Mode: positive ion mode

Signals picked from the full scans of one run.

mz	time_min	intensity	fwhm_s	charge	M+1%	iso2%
676.618	15.63	4.2e1	8	-	-	-
678.637	15.63	2.9e1	4	-	-	-
284.903	15.63	2.4e1	3	-	-	-
492.425	15.63	2.1e1	6	-	-	-
603.526	15.64	3.2e1	8	-	-	-
555.522	15.64	3.2e1	5	-	-	-
765.408	15.64	3.0e1	13	-	-	-
639.613	15.64	2.5e1	6	-	-	-
470.450	15.64	1.4e1	5	-	-	-
608.561	15.64	6.2e1	4	-	-	-
933.545	15.64	3.9e1	5	-	-	-
595.556	15.64	3.4e1	8	-	-	-
482.435	15.64	2.8e1	7	-	-	-
584.574	15.64	2.3e1	5	-	-	-
540.513	15.65	6.3e1	15	-	-	-
406.307	15.65	5.2e1	6	-	-	-
660.591	15.65	4.3e1	3	-	-	-
586.511	15.65	3.5e1	5	-	-	-
670.581	15.65	3.4e1	5	-	-	-
738.643	15.65	1.8e1	5	-	-	-
636.595	15.66	6.2e1	7	-	-	-
186.974	15.66	5.2e1	12	-	-	-
616.541	15.66	4.7e1	5	-	-	-
638.609	15.66	4.5e1	8	-	-	-
593.533	15.66	4.3e1	7	-	-	-
690.638	15.66	3.3e1	5	-	-	-
686.587	15.66	3.1e1	4	-	-	-
688.623	15.66	3.0e1	5	-	-	-
496.449	15.66	3.0e1	4	-	-	-
138.981	15.66	2.3e1	10	-	-	-
339.334	15.66	1.9e1	4	-	-	-
716.134	15.66	1.4e1	5	-	-	-
932.543	15.67	7.3e1	3	-	-	-
567.526	15.67	4.6e1	14	-	-	-
605.537	15.67	3.7e1	5	-	-	-
551.491	15.67	3.1e1	4	-	-	-
645.573	15.67	3.0e1	4	-	-	-
113.971	15.67	2.4e1	16	-	-	-
518.433	15.67	1.9e1	4	-	-	-
486.459	15.67	1.9e1	6	-	-	-
136.027	15.67	1.5e1	3	-	-	-
576.510	15.68	7.2e1	11	-	-	-
608.573	15.68	6.9e1	4	-	-	-
662.597	15.68	5.1e1	4	-	-	-
633.574	15.68	3.2e1	4	-	-	-
656.560	15.68	3.1e1	8	-	-	-
635.588	15.68	3.0e1	4	-	-	-
583.563	15.68	2.1e1	3	-	-	-
515.320	15.68	1.5e1	11	-	-	-
933.564	15.69	4.5e1	13	-	-	-
512.480	15.69	4.3e1	12	-	-	-
145.959	15.69	3.7e1	12	-	-	-
611.585	15.69	2.1e1	4	-	-	-
245.876	15.69	1.9e1	5	-	-	-
229.132	15.69	1.6e1	7	-	-	-
500.494	15.69	1.4e1	3	-	-	-
669.555	15.69	1.4e1	6	-	-	-
648.585	15.69	5.0e1	3	-	-	-
647.590	15.69	3.4e1	4	-	-	-
545.309	15.69	2.3e1	4	-	-	-
182.193	15.69	2.2e1	5	-	-	-
718.680	15.69	1.8e1	6	-	-	-
529.332	15.70	4.8e1	4	-	-	-
573.359	15.70	3.7e1	4	-	-	-
609.569	15.70	3.7e1	8	-	-	-
541.513	15.70	3.0e1	6	-	-	-
569.534	15.70	2.9e1	7	-	-	-
589.503	15.70	2.7e1	4	-	-	-
511.471	15.70	1.7e1	3	-	-	-
117.964	15.70	1.6e1	6	-	-	-
928.175	15.70	1.4e1	4	-	-	-
721.509	15.70	1.3e1	4	-	-	-
536.488	15.71	6.7e1	9	-	-	-
932.554	15.71	6.5e1	7	-	-	-
522.471	15.71	5.5e1	24	-	-	-
579.525	15.71	4.7e1	16	-	-	-
663.622	15.71	3.4e1	9	-	-	-
494.440	15.71	3.1e1	6	-	-	-
637.591	15.71	2.8e1	6	-	-	-
704.647	15.71	2.6e1	5	-	-	-
142.990	15.71	2.3e1	5	-	-	-
466.406	15.71	1.4e1	3	-	-	-
542.515	15.72	3.2e1	5	-	-	-
684.587	15.72	2.5e1	5	-	-	-
548.485	15.73	5.5e1	6	-	-	-
523.476	15.73	3.3e1	4	-	-	-
554.530	15.74	6.3e1	5	-	-	-
582.556	15.74	4.6e1	4	-	-	-
498.464	15.74	3.5e1	9	-	-	-
365.252	15.74	3.5e1	3	-	-	-
635.588	15.74	3.3e1	8	-	-	-
561.488	15.74	2.4e1	4	-	-	-
612.406	15.74	2.2e1	4	-	-	-
1167.584	15.74	1.9e1	5	-	-	-
456.431	15.74	1.5e1	4	-	-	-
582.546	15.75	5.8e1	4	-	-	-
602.523	15.75	5.6e1	13	-	-	-
553.517	15.75	5.0e1	9	-	-	-
666.625	15.75	3.4e1	5	-	-	-
617.531	15.75	3.4e1	3	-	-	-
